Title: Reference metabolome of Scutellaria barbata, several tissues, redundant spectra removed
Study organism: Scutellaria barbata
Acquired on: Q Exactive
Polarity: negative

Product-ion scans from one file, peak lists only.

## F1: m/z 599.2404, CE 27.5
(115.0399, 100)
(121.0294, 95)
(122.0252, 62)
(117.0557, 37)
(59.0140, 37)
(258.0052, 35)
(526.5485, 34)
(446.7411, 32)
(329.1913, 30)
(389.2999, 29)

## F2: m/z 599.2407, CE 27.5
(69.0832, 100)
(122.0250, 55)
(121.0297, 23)
(69.0873, 23)
(265.1479, 19)
(410.9711, 16)
(254.9494, 15)
(111.9211, 14)
(212.1147, 14)
(485.4695, 14)

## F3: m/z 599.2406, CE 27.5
(69.0869, 100)
(122.0249, 21)
(269.0456, 20)
(65.0032, 17)
(334.9483, 17)
(399.9401, 16)
(568.6841, 16)
(315.2774, 15)
(198.1312, 14)
(417.4848, 14)

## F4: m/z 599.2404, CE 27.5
(265.1484, 100)
(96.9601, 98)
(122.0250, 54)
(311.1696, 54)
(121.0299, 48)
(197.0292, 13)
(233.8527, 12)

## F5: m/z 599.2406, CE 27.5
(121.0300, 100)
(122.0254, 68)
(73.0513, 53)
(452.9667, 53)
(215.2028, 50)
(260.3209, 49)
(260.8759, 45)
(62.8969, 41)

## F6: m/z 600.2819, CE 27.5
(59.0139, 100)
(122.0250, 34)
(61.0407, 3)
(545.8938, 2)
(87.1156, 2)
(459.1416, 2)
(160.1402, 2)

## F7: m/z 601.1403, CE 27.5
(96.9601, 100)
(96.9697, 92)
(78.9591, 55)
(503.1646, 6)
(59.0137, 5)
(71.0137, 4)
(79.9574, 3)
(217.1192, 3)
(601.1382, 3)
(89.0244, 3)

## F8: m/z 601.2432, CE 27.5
(61.9883, 100)
(135.0449, 92)
(59.0138, 88)
(109.0300, 52)
(119.0502, 49)
(320.2311, 44)
(297.3720, 44)
(171.1025, 44)
(346.7732, 42)
(211.1333, 42)

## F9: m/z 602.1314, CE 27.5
(270.0773, 100)
(296.0570, 83)
(242.0827, 43)
(324.0520, 31)
(331.0730, 23)
(454.0774, 17)
(268.0615, 13)
(280.0616, 11)
(436.0685, 10)
(356.0772, 9)

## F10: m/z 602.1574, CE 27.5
(270.0773, 100)
(331.0725, 93)
(242.0825, 47)
(227.0100, 27)
(280.0616, 19)
(65.9985, 14)
(321.0883, 13)
(199.0149, 13)
(602.1574, 9)
(135.0328, 7)

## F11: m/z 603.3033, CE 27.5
(89.0245, 100)
(88.9881, 72)
(60.9930, 10)
(96.9601, 10)
(78.9588, 7)
(87.0086, 5)
(548.5888, 5)
(467.7144, 4)

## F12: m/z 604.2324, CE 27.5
(61.9883, 100)
(284.0342, 78)
(122.0252, 69)
(87.0452, 68)
(153.1355, 55)
(115.0329, 53)
(81.0347, 50)

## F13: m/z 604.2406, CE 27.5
(59.0139, 100)
(122.0250, 35)

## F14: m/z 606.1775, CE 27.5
(606.1773, 100)
(270.0769, 27)
(242.0829, 16)
(434.1238, 16)
(335.0927, 12)
(294.0531, 11)
(189.9908, 11)
(268.0609, 9)
(255.0662, 8)
(171.0451, 7)

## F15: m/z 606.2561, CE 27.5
(61.9884, 100)
(78.9590, 3)

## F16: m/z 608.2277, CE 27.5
(69.0750, 100)
(122.0248, 90)
(135.0457, 61)
(61.9883, 52)
(119.0504, 32)
(486.2170, 21)
(122.1229, 16)
(117.0352, 15)
(123.0684, 14)
(299.0615, 14)

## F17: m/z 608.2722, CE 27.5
(61.9884, 100)

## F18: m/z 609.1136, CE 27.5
(524.1355, 100)
(255.0664, 85)
(268.0616, 52)
(163.9992, 23)
(136.0042, 20)
(213.0553, 12)
(151.0040, 10)
(525.1368, 10)
(65.0033, 8)
(269.0450, 7)

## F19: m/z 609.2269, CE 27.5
(121.0297, 100)
(97.0296, 62)
(117.0346, 27)
(207.2120, 16)

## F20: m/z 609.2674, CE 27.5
(59.0138, 100)
(103.0151, 92)
(216.1802, 7)
(526.1672, 7)
(482.7647, 7)
(114.9696, 5)

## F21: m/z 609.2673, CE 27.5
(59.0138, 100)
(103.0151, 75)
(88.9883, 9)
(78.9593, 7)
(334.0874, 5)
(70.8848, 5)
(298.0479, 5)
(331.9323, 5)
(445.4632, 5)
(64.0274, 5)

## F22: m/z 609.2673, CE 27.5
(59.0139, 100)
(103.0151, 54)
(300.0265, 13)
(119.0502, 9)
(571.4807, 5)
(147.9951, 4)

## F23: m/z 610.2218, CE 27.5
(69.0795, 100)
(88.9879, 25)
(276.8344, 19)
(401.3034, 18)
(396.7197, 17)
(61.9883, 15)
(196.0799, 15)

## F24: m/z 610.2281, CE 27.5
(122.0250, 100)
(468.2032, 46)
(80.9169, 33)
(289.1445, 16)
(490.1854, 13)
(550.1956, 9)
(345.1714, 9)
(136.0404, 7)
(59.0140, 6)
(78.9189, 3)

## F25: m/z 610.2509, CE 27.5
(61.9883, 100)

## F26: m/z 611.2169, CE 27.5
(119.0505, 100)
(284.0332, 73)
(330.0184, 62)
(196.0773, 61)
(97.0540, 57)
(59.9878, 54)
(128.8470, 52)

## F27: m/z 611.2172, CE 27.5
(119.0504, 100)
(122.0248, 96)
(135.0457, 73)
(117.0352, 62)
(59.0136, 56)
(84.9405, 43)
(384.7957, 43)
(293.2020, 41)
(420.0294, 41)
(87.9498, 36)

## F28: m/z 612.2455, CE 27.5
(61.9884, 100)
(537.7625, 2)
(137.9626, 2)
(78.9588, 2)

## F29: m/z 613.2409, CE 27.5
(61.9884, 100)
(69.0916, 8)

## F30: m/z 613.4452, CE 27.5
(295.2279, 100)
(613.4444, 55)
(277.2173, 44)
(317.2100, 40)
(171.1029, 37)
(121.0297, 13)
(145.0294, 11)
(265.1479, 9)
(325.1848, 8)
(96.9600, 5)

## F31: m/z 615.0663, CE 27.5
(96.9602, 100)
(79.9575, 4)

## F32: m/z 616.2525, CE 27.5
(59.0139, 100)
(103.0151, 63)
(122.0251, 7)
(135.0456, 5)
(75.0089, 3)
(117.0358, 2)
(153.9630, 2)
(496.0183, 2)
(446.1143, 2)
(602.2631, 2)

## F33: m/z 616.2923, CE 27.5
(96.9602, 100)
(78.9591, 7)
(79.9575, 2)
(278.0816, 2)

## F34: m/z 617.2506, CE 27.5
(96.9602, 100)
(78.9591, 30)
(152.9961, 18)
(171.1031, 10)
(116.9292, 7)
(61.9881, 6)
(64.0001, 6)

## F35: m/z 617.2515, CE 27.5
(61.9883, 100)
(59.0140, 37)
(122.0247, 29)
(312.7296, 24)
(170.2198, 23)
(229.0754, 23)
(184.8957, 22)

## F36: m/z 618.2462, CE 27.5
(122.0249, 100)
(439.9780, 85)
(170.2043, 81)
(77.9300, 80)
(95.9358, 73)
(73.0030, 68)

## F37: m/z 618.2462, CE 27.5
(122.0247, 100)
(212.9310, 48)
(273.1715, 45)
(325.2607, 41)
(82.0823, 39)
(52.9486, 35)

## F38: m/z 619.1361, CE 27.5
(619.1356, 100)
(427.0938, 97)
(575.1464, 52)
(532.1402, 26)
(469.1045, 22)
(323.0315, 21)
(471.0836, 19)
(428.0779, 16)
(360.0875, 14)
(384.0875, 12)

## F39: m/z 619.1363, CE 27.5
(427.0936, 100)
(619.1362, 95)
(575.1467, 56)
(532.1400, 25)
(323.0312, 24)
(469.1035, 21)
(471.0833, 20)
(428.0782, 17)
(360.0875, 16)
(384.0882, 14)

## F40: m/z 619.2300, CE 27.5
(61.9884, 100)
(59.0138, 7)
(78.9590, 5)
(122.0249, 4)
(96.9602, 3)
(607.4686, 3)
(371.4039, 3)
(69.9052, 2)

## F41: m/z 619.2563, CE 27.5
(533.2177, 100)
(459.1819, 97)
(619.2567, 69)
(518.1995, 43)
(473.1996, 10)
(141.0166, 8)
(446.0334, 8)
(282.2341, 8)
(597.3481, 8)
(118.8382, 8)

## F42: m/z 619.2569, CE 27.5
(459.1832, 100)
(533.2196, 59)
(619.2557, 41)
(518.1949, 39)
(473.1982, 14)
(532.2106, 9)
(416.1635, 7)
(474.2037, 6)
(534.2234, 5)
(460.1842, 5)

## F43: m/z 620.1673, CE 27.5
(398.1399, 100)
(532.1880, 19)
(294.0775, 9)
(399.1432, 6)
(226.0874, 6)
(270.0773, 6)
(165.0068, 6)
(133.0408, 5)
(156.0820, 5)
(620.1662, 5)

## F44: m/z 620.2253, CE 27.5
(61.9883, 100)
(122.0249, 5)
(59.0138, 4)

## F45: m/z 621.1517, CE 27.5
(269.0457, 100)
(164.9830, 31)
(223.0613, 25)
(149.0245, 18)
(136.9882, 17)
(65.0033, 16)
(241.0508, 14)
(164.0482, 12)
(351.0977, 12)
(161.0247, 9)

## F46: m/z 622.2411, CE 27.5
(61.9884, 100)
(69.0908, 6)

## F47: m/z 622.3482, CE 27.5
(59.0138, 100)
(103.0151, 79)
(270.0778, 9)
(109.0294, 3)
(271.0800, 3)
(242.0825, 2)
(151.0401, 2)

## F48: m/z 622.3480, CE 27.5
(59.0138, 100)
(103.0151, 87)
(270.0771, 7)
(271.0812, 4)
(279.2339, 2)
(242.0828, 2)

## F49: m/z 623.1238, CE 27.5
(207.0124, 100)
(143.0504, 14)
(285.0408, 12)
(206.9202, 9)
(79.9573, 8)
(112.9383, 6)
(371.1140, 3)
(208.0157, 3)

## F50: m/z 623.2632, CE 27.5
(98.2196, 100)
(96.6572, 47)
(52.1262, 45)
(452.5790, 44)
(203.4705, 43)
(92.2305, 43)
(83.6322, 41)
(104.8881, 39)
(51.1704, 39)

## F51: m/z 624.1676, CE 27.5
(624.1672, 100)
(169.0661, 28)
(197.0609, 28)
(241.0513, 10)
(270.0764, 10)
(520.1055, 8)
(242.0825, 6)
(171.0453, 6)
(310.1241, 5)
(382.1102, 4)

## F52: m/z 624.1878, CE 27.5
(269.0456, 100)
(271.0611, 65)
(352.1191, 57)
(164.9831, 33)
(243.0663, 22)
(148.0772, 16)
(248.0565, 15)
(65.0033, 14)
(136.9881, 13)
(299.0565, 12)

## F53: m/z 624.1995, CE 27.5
(269.0456, 100)
(164.9831, 42)
(65.0033, 22)
(136.9882, 18)
(285.0405, 9)
(270.0778, 7)
(286.0445, 7)
(270.0502, 7)
(241.0509, 6)
(96.9933, 5)

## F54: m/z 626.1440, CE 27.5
(438.0981, 100)
(271.0620, 45)
(306.0401, 29)
(296.0544, 27)
(412.1143, 26)
(454.1287, 26)
(334.0345, 24)
(397.0217, 23)
(270.0779, 23)
(537.4530, 23)

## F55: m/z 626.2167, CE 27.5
(61.9884, 100)
(70.9885, 19)
(135.0454, 19)
(598.4272, 15)
(129.1436, 14)
(140.1670, 12)

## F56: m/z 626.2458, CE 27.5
(61.9884, 100)
(115.0399, 5)
(122.0245, 4)
(59.0137, 3)
(119.0502, 3)
(489.2990, 3)
(318.3017, 3)
(57.0143, 2)
(190.8223, 2)
(103.0030, 2)

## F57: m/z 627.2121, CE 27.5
(59.0138, 100)
(61.9884, 95)
(279.1125, 77)
(385.4490, 55)
(135.0445, 52)
(212.0953, 52)
(119.0500, 50)
(83.0939, 47)
(102.1019, 44)
(73.9740, 43)

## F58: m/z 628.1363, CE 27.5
(359.0676, 100)
(628.1360, 87)
(372.0624, 35)
(227.0097, 29)
(255.0048, 25)
(268.0615, 23)
(524.0737, 18)
(255.0660, 15)
(136.0042, 14)
(280.0624, 14)

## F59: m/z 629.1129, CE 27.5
(303.0334, 100)
(357.0442, 55)
(269.0461, 34)
(271.0626, 30)
(302.0253, 20)
(164.9830, 14)
(301.0174, 13)
(398.1397, 11)
(141.9730, 10)
(243.0666, 10)

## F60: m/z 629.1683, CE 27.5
(270.0773, 100)
(358.0835, 71)
(242.0825, 34)
(254.0208, 24)
(268.0616, 11)
(360.0989, 8)
(359.0893, 8)
(269.0691, 5)
(65.9984, 5)
(135.0328, 4)
